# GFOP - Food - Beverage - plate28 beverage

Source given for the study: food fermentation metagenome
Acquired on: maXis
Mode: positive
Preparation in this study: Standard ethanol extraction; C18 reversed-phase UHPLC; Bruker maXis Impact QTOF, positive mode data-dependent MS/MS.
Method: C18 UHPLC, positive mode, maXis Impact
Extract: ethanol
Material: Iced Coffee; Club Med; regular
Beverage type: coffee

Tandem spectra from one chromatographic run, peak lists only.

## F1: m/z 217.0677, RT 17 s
strong (>30%): 160.0608
medium (5-30%): 110.0602 136.0598 187.0842 202.1090
weak (<5%): 119.0337 124.0366 125.0699 126.0509 137.0663 138.0513 148.0620 152.0680 169.1024 186.0755 203.1082

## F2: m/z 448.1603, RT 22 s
strong (>30%): 274.1067 402.1547 448.1609
medium (5-30%): 215.0928 275.1101 403.1577
weak (<5%): 101.0603 130.0516 136.0596 151.0462 177.0523 216.0977 231.0892 240.0929 257.0593 271.0706 276.1175 316.1214 386.1567 404.1532 430.1518 446.1812

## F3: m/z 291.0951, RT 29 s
strong (>30%): 291.0953
medium (5-30%): 121.0284 188.1062 289.1192
weak (<5%): 99.0429 164.0706 167.1156 195.1134 202.0885 216.0985 220.0952 228.1016 244.1285 289.1569

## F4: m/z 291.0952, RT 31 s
strong (>30%): 291.0962
medium (5-30%): 99.0444 121.0267 144.0649 174.0939 175.0956 289.1198
weak (<5%): 93.0335 95.0497 178.0867 195.1111 202.0870 248.1274 272.1260

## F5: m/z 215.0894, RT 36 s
strong (>30%): 127.0844 138.0545 144.0802 151.0582 172.0784 173.0807 174.0904 188.0701 190.0830
medium (5-30%): 123.0720 137.0599 176.0723

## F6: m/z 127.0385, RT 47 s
strong (>30%): 127.0388
medium (5-30%): 109.0289
weak (<5%): 95.0100

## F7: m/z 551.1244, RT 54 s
strong (>30%): 163.0388
medium (5-30%): 135.0438 145.0287 164.0420 195.0870 273.0301 411.0577 429.0714
weak (<5%): 197.0919 231.0190 237.0072 249.0287 255.0143 323.0443 365.0471 375.0388 377.0769 393.0528 430.0663 431.0800 447.0831 507.0739

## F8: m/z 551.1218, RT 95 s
strong (>30%): 163.0387
medium (5-30%): 164.0411 195.0857 197.1290 249.0247 374.0786 405.0723 411.0585 429.0724
weak (<5%): 135.0468 198.1271 267.0347 341.0546 363.0574 377.0726 393.0496

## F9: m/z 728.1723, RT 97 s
strong (>30%): 163.0376 377.0838
medium (5-30%): 215.0506 374.0745 378.0881
weak (<5%): 164.0411 197.0411 355.1048 359.0750 377.0149 379.0967 405.0668 411.0602 429.0687 430.0852 585.1096

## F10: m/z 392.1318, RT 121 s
strong (>30%): 392.1330
medium (5-30%): 138.0700 163.0386 195.0863 196.0891
weak (<5%): 390.1657

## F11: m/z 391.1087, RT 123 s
strong (>30%): 195.0871
medium (5-30%): 138.0659 163.0383 196.0902
weak (<5%): 135.0406 139.0679 143.0020 145.0289 197.0891 237.0057 255.0195 273.0290

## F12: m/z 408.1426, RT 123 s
strong (>30%): 217.0686 232.0716 241.0756 320.1060
medium (5-30%): 144.0358 153.0422 166.0440 175.0497 194.0797 195.0569 195.0872 196.0492 204.0608 210.0757 223.0667 235.0791 251.0446 269.0533 273.0534 287.0655
weak (<5%): 138.0681 214.0575
